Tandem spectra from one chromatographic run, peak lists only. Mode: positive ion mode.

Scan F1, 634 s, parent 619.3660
95.088 188
181.202 217
184.964 169
246.004 214
257.024 198
264.269 265
311.953 204
316.000 175
316.937 179
329.018 179
333.951 507
413.949 179
413.982 169
416.006 195
457.991 211
469.409 217
478.002 335
518.011 204
518.608 217
540.006 999
540.084 204
541.006 326
558.013 297
559.514 274
560.522 316
616.594 469
617.527 179
619.366 977

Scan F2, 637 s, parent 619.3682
101.056 269
110.109 311
130.165 189
153.135 231
156.133 277
203.133 201
221.094 235
262.255 214
264.271 222
385.982 260
391.705 231
434.244 290
481.964 218
520.384 189
540.011 449
559.514 206
561.049 206
566.320 206
601.935 193
604.596 315
604.684 197
616.572 579
616.873 201
617.396 218
617.452 201
617.518 999
617.599 420
619.376 860

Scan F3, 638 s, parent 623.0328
115.088 353
202.157 150
237.222 150
246.937 153
248.987 158
264.271 303
272.933 148
300.301 150
331.958 180
334.947 148
340.359 185
351.298 313
352.281 250
369.316 248
388.321 153
393.972 220
413.971 235
415.970 215
455.987 303
476.007 283
477.986 468
540.011 709
558.011 160
562.344 155
575.358 178
620.366 403
621.381 223
623.037 999

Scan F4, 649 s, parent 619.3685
119.007 176
152.908 160
245.935 164
264.267 342
269.933 166
285.017 179
299.317 212
331.968 188
336.287 164
353.971 160
413.979 339
415.979 260
447.390 164
455.983 369
456.072 224
457.976 173
468.526 164
475.993 390
477.993 388
520.003 173
540.008 620
541.004 303
558.024 270
559.509 182
615.545 166
616.588 221
617.543 266
619.370 999

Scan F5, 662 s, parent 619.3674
133.086 325
147.085 372
187.030 343
191.020 360
212.917 325
233.010 366
264.268 633
267.947 320
272.939 320
282.275 587
345.307 337
354.937 412
393.969 500
413.973 366
455.990 331
459.969 378
475.995 639
477.988 639
481.236 325
522.545 383
524.947 354
539.013 337
540.007 976
558.021 726
616.581 453
617.541 343
617.602 418
619.364 999

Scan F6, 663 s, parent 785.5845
61.962 77
111.116 72
141.884 67
146.983 115
157.126 79
184.075 999
185.079 111
186.088 96
186.126 83
208.127 69
265.250 80
265.283 82
312.300 78
419.252 68
577.525 68
578.543 82
598.493 114
645.552 85
649.538 79
683.680 72
689.653 83
722.479 78
723.484 77
725.631 72
781.560 111
782.560 92
783.571 163
785.574 139

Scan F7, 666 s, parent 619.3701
103.991 214
125.996 207
172.002 203
222.977 272
236.238 203
240.026 218
264.266 919
292.935 249
343.021 234
383.962 230
389.176 245
392.981 214
400.349 256
413.974 207
414.006 207
415.976 218
455.991 226
475.993 203
477.992 199
513.826 272
515.336 226
540.005 999
540.058 283
558.030 368
573.296 256
616.666 325
617.569 256
619.366 842

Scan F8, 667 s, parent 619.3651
95.088 316
123.998 335
171.124 430
191.953 335
197.090 487
229.181 329
239.251 455
264.279 310
287.948 613
295.290 487
331.956 335
393.980 310
410.986 329
413.973 335
415.232 392
475.328 303
476.004 322
477.987 493
492.310 411
540.006 999
558.007 341
561.421 538
573.360 360
593.402 303
616.571 645
616.605 316
617.579 600
619.369 955

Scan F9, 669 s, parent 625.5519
115.088 294
139.038 109
157.091 99
165.080 85
213.013 105
219.214 84
247.934 84
264.270 87
268.273 82
295.119 79
306.291 92
311.009 82
340.352 87
351.299 229
352.294 85
369.310 90
371.345 80
388.356 94
393.966 145
435.989 105
455.979 109
527.486 97
540.013 114
558.010 85
558.091 100
622.031 999
623.027 236
625.545 244

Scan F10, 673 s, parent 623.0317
115.087 659
131.098 304
203.150 248
206.021 236
224.145 244
244.929 240
254.925 260
255.249 284
264.269 451
283.285 240
292.917 248
331.960 244
351.302 360
352.296 308
369.309 711
379.344 244
387.321 248
402.008 260
455.992 248
475.995 260
477.986 420
480.102 240
540.007 975
558.014 312
608.571 304
619.373 563
620.370 260
623.028 999

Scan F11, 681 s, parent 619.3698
101.076 160
111.050 183
117.091 186
158.965 176
174.010 147
207.949 157
239.128 202
262.257 483
281.058 266
282.279 150
319.163 154
331.946 170
356.373 221
371.170 173
371.235 154
392.020 189
413.983 176
416.952 186
529.269 160
540.008 570
566.614 173
573.368 205
599.583 230
604.597 205
615.768 170
616.564 157
617.421 189
619.370 999

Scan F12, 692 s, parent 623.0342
115.088 850
131.044 297
184.076 292
237.222 287
262.254 425
264.267 297
305.293 292
311.293 323
325.333 287
332.931 266
333.000 297
341.269 271
345.159 287
351.303 630
369.313 466
371.330 430
372.257 307
389.253 384
393.970 451
476.002 266
477.994 651
513.251 282
540.001 999
541.007 359
573.373 328
620.362 425
620.588 318
623.031 809

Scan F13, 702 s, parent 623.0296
115.088 724
134.099 216
139.094 266
179.179 221
188.954 258
208.907 258
287.961 300
309.335 216
311.184 225
340.359 246
352.282 262
369.313 441
387.319 225
401.690 229
415.971 233
456.059 254
475.994 350
540.004 678
557.176 221
558.008 795
575.229 225
591.389 237
595.500 241
620.371 246
620.700 250
621.200 246
621.418 237
623.027 999

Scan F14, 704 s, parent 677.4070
87.047 215
108.973 150
189.077 129
193.031 112
206.124 134
227.958 96
234.125 142
274.936 107
292.310 157
312.982 101
365.276 101
372.975 101
373.025 137
382.354 155
408.061 172
416.261 124
451.191 145
509.356 180
529.053 109
578.519 119
605.515 112
620.571 122
631.398 109
657.348 127
673.268 127
674.573 157
674.641 112
677.410 999

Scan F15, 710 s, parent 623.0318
109.104 353
115.086 341
135.827 347
140.955 335
157.103 389
190.142 407
229.148 478
264.267 287
282.285 341
333.287 263
351.301 813
355.176 311
369.317 347
370.327 353
381.317 281
389.254 293
401.953 275
468.212 377
480.756 275
501.522 317
521.400 275
525.448 281
564.992 269
619.599 395
620.367 490
621.372 520
621.420 305
623.035 999

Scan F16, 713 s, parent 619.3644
133.086 176
140.976 179
167.974 187
185.947 150
224.988 216
229.952 142
233.180 167
250.913 165
282.284 159
284.266 165
287.948 131
321.237 136
378.408 128
393.969 159
413.972 213
416.951 148
419.158 128
423.315 139
455.983 148
477.984 227
486.298 162
540.008 460
573.365 224
574.381 133
600.551 145
617.386 170
617.504 136
619.365 999

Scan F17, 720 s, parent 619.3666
103.042 166
116.084 170
145.084 148
176.066 182
227.142 154
228.108 148
251.127 173
255.036 220
264.267 657
289.978 160
305.105 198
313.105 189
333.362 145
349.326 176
381.391 145
394.980 157
434.272 157
455.995 157
477.984 176
494.008 151
506.936 170
516.762 148
539.994 327
573.359 185
616.595 189
617.399 239
617.617 185
619.370 999

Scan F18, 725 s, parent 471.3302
136.075 104
161.052 131
231.244 51
232.901 89
287.166 95
291.738 91
343.139 85
354.300 74
371.185 57
381.733 140
413.913 59
433.002 59
456.335 116
469.202 83
469.301 91
469.382 104
471.327 999

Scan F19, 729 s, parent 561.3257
122.029 137
190.979 113
196.875 90
230.163 105
258.105 72
270.989 86
275.071 105
275.124 76
281.302 131
282.282 181
282.339 111
310.309 82
335.227 68
345.178 107
413.431 139
450.001 115
457.280 129
473.275 80
503.299 117
515.312 70
516.319 139
530.710 131
552.456 70
558.553 72
559.378 486
559.520 434
559.580 102
561.323 999

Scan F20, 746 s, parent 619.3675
166.093 192
170.124 180
201.865 137
248.987 189
249.969 165
264.279 134
314.983 137
317.903 174
329.960 131
334.314 140
336.984 183
341.197 159
371.161 156
380.274 144
381.123 147
424.932 153
455.995 140
456.985 165
475.984 226
477.994 162
500.489 153
527.349 186
529.364 137
540.007 483
541.017 192
558.034 162
617.410 238
619.367 999

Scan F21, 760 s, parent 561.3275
122.036 189
156.093 143
188.070 118
213.118 151
225.880 162
226.039 167
258.237 110
269.000 143
282.278 156
292.292 148
309.322 154
310.322 148
311.300 115
380.216 156
408.343 132
469.323 148
496.978 121
512.513 165
515.326 211
537.427 151
558.462 129
558.581 112
558.932 137
559.384 980
559.464 250
559.518 683
559.609 118
561.326 999

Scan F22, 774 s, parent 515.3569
90.978 154
132.990 156
144.986 141
162.058 151
187.153 128
197.009 159
215.901 131
228.208 110
230.254 141
242.849 97
252.301 97
256.264 182
283.263 453
297.995 105
341.797 113
349.108 151
349.194 113
407.231 138
415.273 123
422.474 174
458.339 146
469.190 141
469.311 95
489.794 166
507.810 95
512.327 100
512.515 113
515.355 999

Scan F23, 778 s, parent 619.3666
90.979 360
115.965 322
242.963 284
257.122 366
264.276 262
264.855 262
268.299 273
295.030 273
311.300 279
336.958 322
359.139 295
368.153 251
417.255 240
425.826 284
475.033 251
475.984 311
495.737 349
540.008 977
541.002 289
558.029 257
573.363 404
574.359 246
615.599 431
615.737 344
616.580 917
617.217 300
617.375 388
619.367 999

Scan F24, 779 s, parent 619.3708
109.046 184
137.116 171
174.023 168
206.898 164
241.108 161
254.982 171
264.268 228
267.131 161
283.288 258
300.974 194
317.224 228
331.956 184
338.105 178
354.926 191
393.966 292
455.988 184
477.998 201
479.149 218
484.945 164
529.282 208
540.009 349
557.950 198
573.365 255
591.520 168
616.586 999
617.458 181
617.598 181
619.362 784

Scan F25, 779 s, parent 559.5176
146.082 193
184.897 123
203.127 193
216.921 112
226.966 114
232.874 154
276.944 109
284.809 154
302.179 100
318.996 100
336.791 128
352.959 100
362.924 114
426.138 120
439.050 154
441.218 87
447.992 103
486.593 98
500.387 120
507.299 100
516.993 117
540.338 100
556.546 134
557.420 114
557.466 100
557.501 154
557.556 190
559.517 999

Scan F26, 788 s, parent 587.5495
152.108 101
155.077 135
158.965 90
173.093 132
178.098 88
179.030 93
216.922 101
218.065 143
226.954 115
239.235 126
285.259 104
295.212 112
313.127 95
325.197 93
330.314 88
335.100 68
352.895 86
355.128 77
359.223 71
383.117 128
459.288 86
459.322 73
511.409 99
525.043 93
572.359 88
582.150 73
584.605 117
587.549 999

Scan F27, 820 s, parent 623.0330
110.017 73
248.930 69
267.940 70
287.952 112
311.942 62
329.958 137
331.952 99
351.959 129
354.943 86
368.963 64
373.966 71
393.976 283
394.965 93
395.978 121
405.387 63
413.977 168
415.982 154
449.857 63
455.993 139
457.988 147
475.999 94
477.989 291
540.006 641
541.003 130
558.016 262
559.021 128
620.988 67
623.033 999

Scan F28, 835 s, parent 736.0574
103.004 81
115.040 132
223.987 79
346.409 91
402.471 57
405.815 79
414.839 110
466.824 79
487.766 67
493.995 77
494.782 62
502.729 100
510.231 74
514.789 91
514.857 65
525.780 60
552.666 165
559.787 88
568.489 110
569.209 58
589.047 58
590.741 62
606.792 67
607.944 89
626.681 91
644.010 999
645.010 74
648.970 58

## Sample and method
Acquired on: maXis
Study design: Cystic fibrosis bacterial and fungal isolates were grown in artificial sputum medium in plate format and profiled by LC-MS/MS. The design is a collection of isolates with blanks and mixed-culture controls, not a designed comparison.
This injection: run type: blank
Title: CF Strains ASM Media
Accession: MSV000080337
